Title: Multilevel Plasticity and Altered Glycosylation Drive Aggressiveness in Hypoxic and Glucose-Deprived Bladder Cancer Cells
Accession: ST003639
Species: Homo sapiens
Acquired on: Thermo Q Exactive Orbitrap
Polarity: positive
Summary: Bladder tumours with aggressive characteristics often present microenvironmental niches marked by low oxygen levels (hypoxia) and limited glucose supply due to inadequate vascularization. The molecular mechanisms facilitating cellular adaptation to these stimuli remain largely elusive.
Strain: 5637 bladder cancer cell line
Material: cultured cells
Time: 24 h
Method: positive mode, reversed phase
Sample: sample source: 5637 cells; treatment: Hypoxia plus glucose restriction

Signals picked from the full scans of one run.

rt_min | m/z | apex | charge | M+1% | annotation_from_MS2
10.55 | 171.1380 | 8.6e5 | - | - |
10.59 | 136.0294 | 6.3e5 | - | - |
10.62 | 113.1077 | 1.7e6 | - | - | C6H13N2+
10.62 | 354.3365 | 8.7e5 | 1 | 20 | C22H44NO2+
10.62 | 169.1699 | 8.5e5 | - | - | C10H21N2+
10.62 | 335.2214 | 7.7e5 | 1 | 17 |
10.62 | 336.3258 | 3.9e5 | - | - |
10.64 | 89.0715 | 1.4e6 | - | - |
10.66 | 136.0315 | 6.4e5 | - | - |
10.66 | 136.0160 | 4.5e5 | - | - |
10.66 | 94.0657 | 3.9e5 | - | - |
10.68 | 108.0812 | 9.3e5 | - | - | C7H10N+
10.70 | 138.0173 | 2.4e6 | - | - |
10.70 | 282.2215 | 1.6e6 | 1 | 23 |
10.73 | 136.0216 | 6.5e7 | - | - |
10.73 | 150.0372 | 8.4e6 | 1 | 9 | C8H8NS+
10.73 | 164.0528 | 1.1e6 | - | - | C9H10NS+
10.75 | 89.0715 | 1.5e6 | - | - |
10.75 | 130.0653 | 4.9e5 | - | - |
10.77 | 228.1957 | 7.0e6 | 1 | 15 | C13H26NO2+
10.77 | 226.1801 | 4.3e6 | 1 | 14 | C13H24NO2+
10.77 | 209.1536 | 1.0e6 | - | - | C13H21O2+
10.77 | 208.1696 | 7.5e5 | - | - | C13H22NO+
10.77 | 173.1325 | 5.0e5 | 1 | 20 |
10.77 | 191.1430 | 4.8e5 | - | - |
10.77 | 211.1692 | 3.8e5 | - | - |
10.84 | 117.1025 | 5.1e6 | 1 | 6 | C5H13N2O+
10.84 | 135.9785 | 5.5e5 | - | - |
10.90 | 595.4898 | 4.2e5 | 1 | 46 |
10.90 | 564.5253 | 4.1e5 | - | - |
10.93 | 228.1959 | 8.3e6 | 1 | 14 | C13H26NO2+
10.93 | 144.9822 | 3.8e6 | - | - |
10.93 | 244.1907 | 3.3e6 | 1 | 15 | C13H26NO3+
10.93 | 146.9803 | 1.8e6 | - | - |
10.93 | 549.5061 | 1.2e6 | - | - |
10.93 | 173.1649 | 1.0e6 | - | - |
10.93 | 209.1537 | 7.7e5 | 1 | 15 | C13H21O2+
10.93 | 198.1853 | 5.4e5 | - | - |
10.93 | 193.1588 | 5.0e5 | - | - |
10.93 | 211.1693 | 4.6e5 | - | - |
10.93 | 227.1834 | 4.1e5 | - | - |
10.95 | 89.0716 | 1.4e6 | - | - |
10.95 | 124.0871 | 5.7e5 | - | - |
10.97 | 136.0216 | 6.8e7 | 1 | 8 |
10.97 | 597.5056 | 8.0e5 | 1 | 48 |
10.97 | 349.2373 | 3.8e5 | 1 | 25 |
10.97 | 576.5252 | 3.7e5 | - | - |
10.99 | 547.4903 | 8.9e5 | - | - | C36H67OS+
10.99 | 212.0198 | 6.9e5 | - | - |
11.01 | 271.2744 | 6.8e5 | - | - | C16H35N2O+
11.01 | 135.9785 | 5.9e5 | - | - |
11.01 | 562.5096 | 5.1e5 | - | - |
11.01 | 137.0210 | 5.0e5 | - | - |
11.04 | 539.5219 | 5.7e5 | - | - |
11.08 | 560.4939 | 4.1e5 | - | - |
11.10 | 174.1278 | 9.0e6 | - | - | 2,2,4-Trimethyl-1,2-dihydroquinoline, C12H15N [M+H]+
11.10 | 176.1434 | 1.6e6 | - | - |
11.10 | 136.0259 | 4.7e5 | - | - |
11.12 | 178.0685 | 1.9e6 | 1 | 11 | C10H12NS+
11.12 | 182.0092 | 1.1e6 | - | - |
11.17 | 135.9799 | 5.4e5 | - | - |
11.17 | 136.0167 | 5.3e5 | - | - |
11.19 | 585.5057 | 1.0e6 | 1 | 44 |
11.19 | 136.0270 | 5.5e5 | - | - |
11.19 | 557.4743 | 4.6e5 | 1 | 45 |
11.21 | 561.5058 | 1.3e6 | - | - |
11.21 | 573.5057 | 1.3e6 | 1 | 42 |
11.21 | 559.4900 | 1.0e6 | - | - |
11.21 | 551.5219 | 1.0e6 | 1 | 38 |
11.21 | 563.5215 | 9.9e5 | - | - |
11.21 | 575.5216 | 8.8e5 | - | - |
11.21 | 571.4900 | 8.7e5 | - | - |
11.21 | 599.5214 | 7.7e5 | - | - |
11.21 | 535.4904 | 7.6e5 | - | - |
11.21 | 587.5215 | 7.5e5 | - | - |
11.21 | 537.5062 | 7.4e5 | 1 | 38 |
11.21 | 583.4900 | 6.8e5 | - | - |
11.21 | 550.5099 | 5.0e5 | - | - |
11.21 | 545.4746 | 4.2e5 | - | - |
11.21 | 548.4942 | 3.7e5 | - | - |
11.26 | 89.0716 | 1.6e6 | - | - |
11.30 | 284.2946 | 2.7e6 | 1 | 19 |
11.30 | 171.1492 | 7.1e5 | - | - | C9H19N2O+
11.37 | 363.2528 | 9.3e5 | 1 | 24 |
11.39 | 89.0715 | 1.6e6 | - | - |
11.39 | 136.0165 | 4.8e5 | - | - |
11.39 | 624.2350 | 4.1e5 | - | - |
11.44 | 310.3103 | 5.8e5 | 1 | 24 | C20H40NO+
11.46 | 192.0841 | 1.7e6 | 1 | 12 | C11H14NS+
11.46 | 136.0636 | 5.5e5 | - | - |
11.48 | 175.1311 | 1.2e6 | - | - |
11.52 | 135.9785 | 5.6e5 | - | - |
11.55 | 136.0166 | 4.9e5 | - | - |
11.61 | 427.3780 | 4.4e5 | 1 | 26 |
11.72 | 135.9806 | 4.2e5 | - | - |
11.75 | 136.0166 | 4.8e5 | - | - |
12.04 | 135.9804 | 4.1e5 | - | - |
12.06 | 195.1228 | 5.1e5 | - | - |
12.17 | 135.9804 | 4.3e5 | - | - |
12.19 | 136.0161 | 4.5e5 | - | - |
12.21 | 536.1651 | 8.8e5 | 1 | 50 |
12.21 | 135.9788 | 5.5e5 | - | - |
12.28 | 136.0114 | 4.9e5 | - | - |
12.30 | 136.0171 | 5.0e5 | - | - |
12.50 | 136.0651 | 3.9e5 | - | - |
12.59 | 391.2837 | 3.5e7 | 1 | 27 |
12.59 | 149.0233 | 1.7e7 | 1 | 9 |
12.59 | 413.2658 | 2.3e6 | 1 | 26 |
12.59 | 121.0286 | 8.7e5 | - | - |
12.59 | 167.0339 | 6.8e5 | - | - |
12.59 | 190.0498 | 5.1e5 | - | - |
12.59 | 71.0863 | 4.3e5 | - | - |
12.61 | 429.2398 | 6.7e5 | 1 | 25 |
12.61 | 113.1328 | 4.5e5 | - | - |
12.64 | 136.0313 | 8.6e5 | - | - |
12.64 | 136.0111 | 6.1e5 | - | - |
12.68 | 136.0125 | 9.4e5 | - | - |
12.70 | 371.3154 | 1.6e6 | 1 | 20 | Di(2-ethylhexyl) adipate, C22H42O4 [M+H]+
12.75 | 136.0173 | 5.4e5 | - | - |
12.75 | 137.0210 | 4.3e5 | - | - |
12.77 | 136.0652 | 4.5e5 | - | - |
12.79 | 136.0270 | 5.6e5 | - | - |
12.90 | 136.0299 | 9.0e5 | 1 | 9 |
13.01 | 136.0163 | 5.5e5 | - | - |
13.01 | 675.6743 | 5.5e5 | 1 | 45 |
13.03 | 338.3413 | 1.6e7 | 1 | 25 |
13.03 | 135.9805 | 4.3e5 | - | - |
13.06 | 136.0128 | 8.7e5 | - | - |
13.35 | 136.0290 | 8.3e5 | - | - |
13.37 | 136.0114 | 6.6e5 | - | - |
13.61 | 136.0647 | 5.0e5 | - | - |
13.70 | 135.9802 | 4.2e5 | - | - |
13.75 | 684.2012 | 2.5e6 | - | - |
13.83 | 138.0773 | 2.4e6 | - | - | C5H8N5+
13.83 | 782.5665 | 6.4e5 | - | - |
13.83 | 135.9805 | 4.6e5 | - | - |
13.83 | 136.0172 | 4.0e5 | - | - |
13.86 | 686.1996 | 1.2e6 | 1 | 46 |
13.88 | 685.2018 | 1.6e6 | - | - |
14.01 | 136.0116 | 7.3e5 | - | - |
14.01 | 136.0289 | 5.2e5 | - | - |
14.12 | 136.0127 | 8.0e5 | - | - |
14.15 | 136.0644 | 4.6e5 | - | - |
14.30 | 808.5821 | 7.5e5 | - | - |
14.30 | 135.9787 | 5.2e5 | - | - |
14.30 | 137.0210 | 4.9e5 | - | - |
14.35 | 136.0130 | 8.4e5 | - | - |
14.39 | 74.0972 | 1.3e6 | - | - |
14.44 | 136.0312 | 8.1e5 | - | - |
14.46 | 136.0166 | 4.3e5 | - | - |
14.48 | 809.5855 | 4.0e5 | - | - |
14.52 | 136.0147 | 7.3e5 | - | - |
14.52 | 136.0165 | 4.5e5 | - | - |
14.57 | 136.0287 | 4.1e5 | - | - |
14.61 | 137.0210 | 4.6e5 | - | - |
14.77 | 135.9803 | 4.4e5 | - | - |
14.93 | 136.0162 | 4.2e5 | - | - |
14.93 | 135.9806 | 3.8e5 | - | - |
14.95 | 136.0634 | 4.8e5 | - | - |
15.20 | 135.9787 | 4.8e5 | - | - |
15.24 | 136.0164 | 4.3e5 | - | - |
15.38 | 647.4575 | 1.3e6 | 1 | 45 | C42H64O3P+
15.40 | 136.0646 | 4.6e5 | - | - |
15.47 | 135.9801 | 4.2e5 | - | - |
15.49 | 704.5208 | 6.0e5 | - | - | PC 30:1, C38H74NO8P [M+H]+
15.51 | 732.5519 | 4.1e6 | 1 | 46 |
15.51 | 104.1074 | 3.7e6 | - | - |
15.51 | 706.5364 | 2.1e6 | 1 | 43 | PC 30:0, C38H76NO8P [M+H]+
15.51 | 758.5669 | 1.9e6 | 1 | 47 | PC 34:2, C42H80NO8P [M+H]+
15.51 | 786.5980 | 1.7e6 | 1 | 45 | PC 36:2, C44H84NO8P [M+H]+
15.51 | 703.5730 | 1.7e6 | 1 | 44 |
15.51 | 784.5822 | 7.5e5 | - | - |
15.51 | 75.1005 | 6.1e5 | - | - |
15.51 | 754.5337 | 5.7e5 | - | - |
15.51 | 101.0715 | 4.9e5 | - | - |
15.53 | 167.0128 | 1.6e7 | 1 | 6 |
15.53 | 151.0353 | 4.4e6 | 1 | 5 |
15.53 | 163.1230 | 4.3e6 | 1 | 11 |
15.53 | 282.9049 | 2.8e6 | - | - |
15.53 | 350.8922 | 2.1e6 | - | - |
15.53 | 173.0785 | 2.1e6 | 1 | 7 |
15.53 | 296.9709 | 1.4e6 | - | - |
15.53 | 152.9471 | 1.3e6 | - | - |
15.53 | 239.9665 | 1.2e6 | - | - |
15.53 | 193.9738 | 1.2e6 | - | - |
15.53 | 323.9316 | 1.1e6 | - | - |
15.53 | 217.1046 | 9.1e5 | - | - |
15.53 | 280.9930 | 8.5e5 | - | - |
15.53 | 154.0049 | 8.4e5 | - | - |
15.53 | 412.8627 | 6.9e5 | - | - |
15.53 | 480.8501 | 6.3e5 | - | - |
15.53 | 334.9146 | 6.1e5 | - | - |
15.53 | 266.9273 | 5.9e5 | - | - |
15.53 | 208.0394 | 5.8e5 | - | - |
15.53 | 307.9537 | 5.7e5 | - | - |
15.53 | 111.0669 | 5.3e5 | - | - |
15.53 | 365.8677 | 5.2e5 | - | - |
15.53 | 152.0361 | 5.1e5 | - | - |
15.53 | 171.0056 | 4.2e5 | - | - |
15.55 | 125.9865 | 2.0e7 | 1 | 3 |
15.55 | 130.1592 | 1.4e7 | 1 | 9 |
15.55 | 102.0343 | 1.4e7 | - | - |
15.55 | 81.5212 | 6.2e6 | - | - |
15.55 | 181.9883 | 4.4e6 | 1 | 5 |
15.55 | 255.9441 | 4.2e6 | - | - |
15.55 | 174.1853 | 3.0e6 | - | - |
15.55 | 94.0457 | 2.1e6 | - | - |
15.55 | 270.9194 | 1.7e6 | - | - |
15.55 | 102.5360 | 1.3e6 | - | - |
15.55 | 214.9175 | 1.2e6 | - | - |
15.55 | 111.0395 | 1.2e6 | - | - |
15.55 | 311.9459 | 9.6e5 | - | - |
15.55 | 112.9788 | 9.2e5 | - | - |
15.55 | 122.5474 | 7.9e5 | - | - |
15.55 | 297.8803 | 6.3e5 | - | - |
15.55 | 184.9856 | 5.3e5 | - | - |
15.55 | 338.9068 | 4.9e5 | - | - |
15.55 | 366.8647 | 4.7e5 | - | - |
15.55 | 164.0669 | 4.2e5 | - | - |
15.57 | 153.9934 | 4.2e6 | 1 | 4 |
15.57 | 109.5220 | 3.9e6 | - | - |
15.57 | 97.9919 | 2.9e6 | - | - |
15.57 | 139.0179 | 2.4e6 | 1 | 5 |
15.57 | 111.0207 | 1.0e6 | - | - |
15.57 | 139.9879 | 8.8e5 | - | - |
15.57 | 298.8772 | 6.9e5 | - | - |
15.57 | 115.9643 | 5.8e5 | - | - |
15.57 | 156.9908 | 5.3e5 | - | - |
15.57 | 99.5317 | 4.7e5 | - | - |
15.57 | 91.0281 | 4.0e5 | - | - |
15.57 | 141.9834 | 4.0e5 | - | - |
15.57 | 339.9035 | 3.9e5 | - | - |
15.59 | 123.0406 | 4.0e6 | 1 | 5 |
15.59 | 312.9427 | 7.4e5 | - | - |
15.59 | 157.0835 | 4.9e5 | - | - |
15.59 | 317.1148 | 4.3e5 | - | - |
15.59 | 147.0309 | 4.0e5 | - | - |
15.59 | 185.1148 | 3.9e5 | - | - |
15.62 | 81.5213 | 6.1e6 | - | - |
15.62 | 271.9163 | 2.2e6 | - | - |
15.62 | 301.1408 | 1.9e6 | 1 | 17 |
15.62 | 110.5221 | 9.4e5 | - | - |
15.62 | 82.0145 | 5.9e5 | - | - |
15.62 | 124.0414 | 5.1e5 | - | - |
15.62 | 190.9793 | 4.1e5 | - | - |
15.62 | 112.0183 | 4.1e5 | - | - |
15.62 | 121.9582 | 4.0e5 | - | - |
15.62 | 99.0140 | 4.0e5 | - | - |
15.64 | 110.0205 | 1.2e7 | - | - |
15.64 | 144.9822 | 5.4e6 | 1 | 4 |
15.64 | 89.0090 | 1.3e6 | - | - |
15.64 | 109.0228 | 7.8e5 | - | - |
15.64 | 178.9907 | 5.1e5 | - | - |
15.64 | 125.9644 | 4.7e5 | - | - |
15.64 | 205.9717 | 4.4e5 | - | - |
15.64 | 300.9204 | 4.0e5 | - | - |
15.66 | 145.0352 | 5.7e6 | 1 | 4 |
15.66 | 166.9712 | 1.9e6 | - | - |
15.66 | 140.9513 | 6.6e5 | - | - |
15.66 | 82.0229 | 4.1e5 | - | - |
15.68 | 194.9661 | 5.4e6 | 1 | 2 |
15.68 | 165.9830 | 5.5e5 | - | - |
15.70 | 222.9610 | 9.8e5 | - | - |
15.70 | 155.9936 | 9.3e5 | - | - |
15.70 | 162.0706 | 6.6e5 | - | - |
15.72 | 143.0396 | 4.4e7 | 1 | 4 |
15.72 | 231.9709 | 1.5e6 | - | - |
15.72 | 203.9761 | 1.2e6 | - | - |
15.72 | 144.0236 | 1.1e6 | - | - |
15.72 | 246.9462 | 6.9e5 | - | - |
15.72 | 147.0345 | 4.5e5 | - | - |
15.72 | 215.9934 | 4.3e5 | - | - |
15.72 | 90.0089 | 4.0e5 | - | - |
15.74 | 102.0135 | 1.2e7 | 1 | 2 |
15.76 | 247.9432 | 3.1e6 | - | - |
15.78 | 219.9484 | 1.6e6 | - | - |
15.80 | 89.5074 | 7.8e6 | - | - |
15.80 | 110.5222 | 9.8e5 | - | - |
15.80 | 138.9954 | 8.5e5 | - | - |
15.82 | 154.9902 | 2.1e7 | 1 | 2 |
15.82 | 152.9949 | 1.4e6 | - | - |
15.82 | 193.0653 | 5.9e5 | - | - |
15.82 | 197.0009 | 3.9e5 | - | - |
15.84 | 158.0029 | 1.5e6 | - | - |
15.86 | 148.9771 | 3.7e6 | - | - |
15.86 | 90.0090 | 5.5e5 | - | - |
15.89 | 195.9246 | 7.5e5 | - | - |
15.89 | 214.0399 | 6.4e5 | - | - |
15.91 | 111.9848 | 9.8e5 | - | - |
15.91 | 246.9355 | 8.6e5 | - | - |
15.93 | 99.0142 | 6.1e5 | - | - |
15.93 | 109.0228 | 5.9e5 | - | - |
15.95 | 89.5074 | 7.7e6 | - | - |
15.95 | 169.9773 | 4.2e6 | 1 | 5 |
15.95 | 88.5097 | 5.9e5 | - | - |
15.95 | 149.9561 | 4.9e5 | - | - |
15.97 | 171.9929 | 1.5e7 | 1 | 4 |
15.99 | 169.9977 | 9.9e5 | - | - |
16.01 | 199.9879 | 8.7e5 | - | - |
16.01 | 222.0185 | 7.4e5 | - | - |
16.03 | 155.0024 | 3.8e5 | - | - |
16.05 | 275.8888 | 1.2e6 | - | - |
16.05 | 113.9567 | 5.0e5 | - | - |
16.05 | 90.0091 | 4.4e5 | - | - |
16.07 | 130.9744 | 4.7e5 | - | - |
16.11 | 148.9771 | 8.5e6 | - | - |
16.11 | 163.0390 | 5.8e6 | - | - |
16.11 | 113.9709 | 6.2e5 | - | - |
16.11 | 130.9758 | 5.3e5 | - | - |
16.11 | 136.0310 | 4.9e5 | - | - |
16.11 | 113.9583 | 4.4e5 | - | - |
16.11 | 130.9587 | 4.0e5 | - | - |
16.16 | 136.0120 | 4.3e5 | - | - |
16.16 | 113.9697 | 3.8e5 | - | - |
16.16 | 130.9569 | 3.7e5 | - | - |
16.39 | 99.0142 | 3.8e5 | - | - |
17.21 | 148.9771 | 4.7e6 | - | - |
17.47 | 99.0142 | 3.8e5 | - | - |
